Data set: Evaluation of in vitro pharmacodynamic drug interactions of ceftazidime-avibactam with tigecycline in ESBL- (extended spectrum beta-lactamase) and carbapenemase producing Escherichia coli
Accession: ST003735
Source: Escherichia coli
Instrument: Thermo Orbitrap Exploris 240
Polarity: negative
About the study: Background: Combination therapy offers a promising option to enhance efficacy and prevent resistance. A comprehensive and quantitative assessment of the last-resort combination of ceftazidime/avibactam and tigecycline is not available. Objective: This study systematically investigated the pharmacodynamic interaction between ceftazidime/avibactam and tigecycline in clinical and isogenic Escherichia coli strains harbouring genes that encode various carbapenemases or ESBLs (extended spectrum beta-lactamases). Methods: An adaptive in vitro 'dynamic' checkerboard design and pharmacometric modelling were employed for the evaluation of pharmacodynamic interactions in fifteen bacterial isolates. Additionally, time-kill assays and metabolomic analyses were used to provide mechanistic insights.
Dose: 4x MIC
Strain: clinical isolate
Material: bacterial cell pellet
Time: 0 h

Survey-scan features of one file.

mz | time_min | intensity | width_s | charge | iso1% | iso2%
127.0766 | 7.02 | 3.3e5 | 4 | 1 | 7 | -
103.0402 | 7.02 | 2.6e5 | 4 | - | - | -
286.9121 | 7.02 | 2.2e5 | 3 | - | - | -
172.9581 | 7.02 | 1.3e5 | 19 | - | - | -
61.0182 | 7.03 | 2.0e6 | 5 | - | - | -
89.0245 | 7.03 | 8.9e5 | 17 | - | - | -
208.9348 | 7.03 | 4.3e5 | 4 | - | - | -
210.9318 | 7.03 | 1.7e5 | 4 | - | - | -
232.9249 | 7.03 | 1.2e5 | 4 | - | - | -
235.9538 | 7.03 | 1.2e5 | 4 | - | - | -
313.9312 | 7.03 | 1.0e5 | 3 | - | - | -
163.8406 | 7.04 | 2.6e5 | 6 | - | - | -
114.0562 | 7.04 | 2.4e5 | 3 | - | - | -
116.0719 | 7.05 | 1.5e6 | 7 | - | - | -
132.8680 | 7.05 | 4.7e5 | 3 | - | - | -
165.8376 | 7.05 | 2.7e5 | 6 | - | - | -
127.0015 | 7.06 | 1.8e5 | 34 | - | - | -
158.9393 | 7.06 | 1.1e5 | 19 | - | - | -
187.0101 | 7.07 | 1.0e5 | 23 | - | - | -
137.1047 | 7.08 | 5.1e5 | 8 | - | - | -
119.0730 | 7.12 | 2.2e6 | 3 | - | - | -
114.0562 | 7.12 | 1.7e6 | 3 | - | - | -
199.8514 | 7.12 | 1.0e5 | 16 | - | - | -
61.0182 | 7.13 | 1.9e6 | 4 | - | - | -
65.0146 | 7.13 | 1.6e5 | 23 | - | - | -
171.8345 | 7.14 | 3.1e5 | 7 | - | - | -
156.9912 | 7.15 | 7.9e5 | 5 | 1 | 6 | -
61.0182 | 7.16 | 2.1e6 | 9 | - | - | -
179.0383 | 7.16 | 1.1e5 | 21 | - | - | -
201.0761 | 7.18 | 1.8e5 | 11 | - | - | -
142.0205 | 7.18 | 1.2e5 | 19 | - | - | -
73.0296 | 7.19 | 5.1e5 | 9 | - | - | -
201.8484 | 7.19 | 1.2e5 | 15 | - | - | -
170.8354 | 7.20 | 1.4e5 | 2 | - | - | -
196.0593 | 7.20 | 1.3e5 | 11 | - | - | -
217.0500 | 7.20 | 9.0e4 | 11 | - | - | -
156.9911 | 7.21 | 9.6e5 | 12 | - | - | -
252.9399 | 7.21 | 3.4e5 | 9 | - | - | -
261.0846 | 7.21 | 1.5e5 | 11 | 1 | 15 | -
256.0679 | 7.21 | 1.2e5 | 11 | 1 | 13 | 13
